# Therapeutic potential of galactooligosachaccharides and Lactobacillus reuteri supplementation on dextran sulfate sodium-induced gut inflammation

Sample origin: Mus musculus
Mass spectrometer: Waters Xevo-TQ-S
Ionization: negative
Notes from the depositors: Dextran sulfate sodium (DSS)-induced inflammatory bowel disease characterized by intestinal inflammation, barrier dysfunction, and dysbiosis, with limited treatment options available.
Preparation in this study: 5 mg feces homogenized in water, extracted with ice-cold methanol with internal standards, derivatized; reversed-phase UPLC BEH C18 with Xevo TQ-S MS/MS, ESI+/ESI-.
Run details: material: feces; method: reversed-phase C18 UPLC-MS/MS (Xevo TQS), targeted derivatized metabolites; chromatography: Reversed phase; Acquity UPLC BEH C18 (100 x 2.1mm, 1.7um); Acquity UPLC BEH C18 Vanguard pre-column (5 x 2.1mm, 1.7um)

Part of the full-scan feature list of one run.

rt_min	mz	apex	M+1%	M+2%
8.21	540.000	2.1e4	-	-
8.25	264.100	2.1e5	-	-
8.27	540.000	1.8e4	-	-
8.28	528.000	7.5e4	-	-
8.28	360.400	7.2e3	-	-
8.29	526.080	7.3e3	-	-
8.30	357.400	1.5e6	-	-
8.30	599.000	1.5e4	-	-
8.35	526.080	1.6e4	-	-
8.36	542.200	3.2e4	-	-
8.38	281.100	2.2e3	-	-
8.40	540.000	5.3e4	-	-
8.41	357.400	1.5e4	-	-
8.43	526.080	5.6e4	-	-
8.43	278.100	3.2e3	-	-
8.45	547.200	3.7e3	-	-
8.46	357.400	2.9e3	-	-
8.48	278.100	6.5e3	-	-
8.48	528.000	9.8e4	-	-
8.49	603.000	1.9e4	-	-
8.50	540.000	3.7e5	-	-
8.51	599.000	2.1e4	-	-
8.53	264.100	1.7e4	-	-
8.55	281.100	1.4e3	-	-
8.57	526.080	1.7e4	-	-
8.62	542.200	3.9e5	-	-
8.62	278.100	5.3e4	-	-
8.62	528.000	2.3e4	-	-
8.62	547.200	7.7e2	-	-
8.64	528.000	1.5e4	-	-
8.64	357.400	4.0e3	-	-
8.65	264.100	1.7e4	-	-
8.65	526.080	2.9e3	-	-
8.66	281.100	4.0e3	-	-
8.69	599.000	3.9e3	-	-
8.69	526.080	2.4e3	-	-
8.70	498.100	6.5e3	-	-
8.72	540.000	4.6e4	-	-
8.72	528.000	1.5e4	-	-
8.79	526.080	9.7e3	-	-
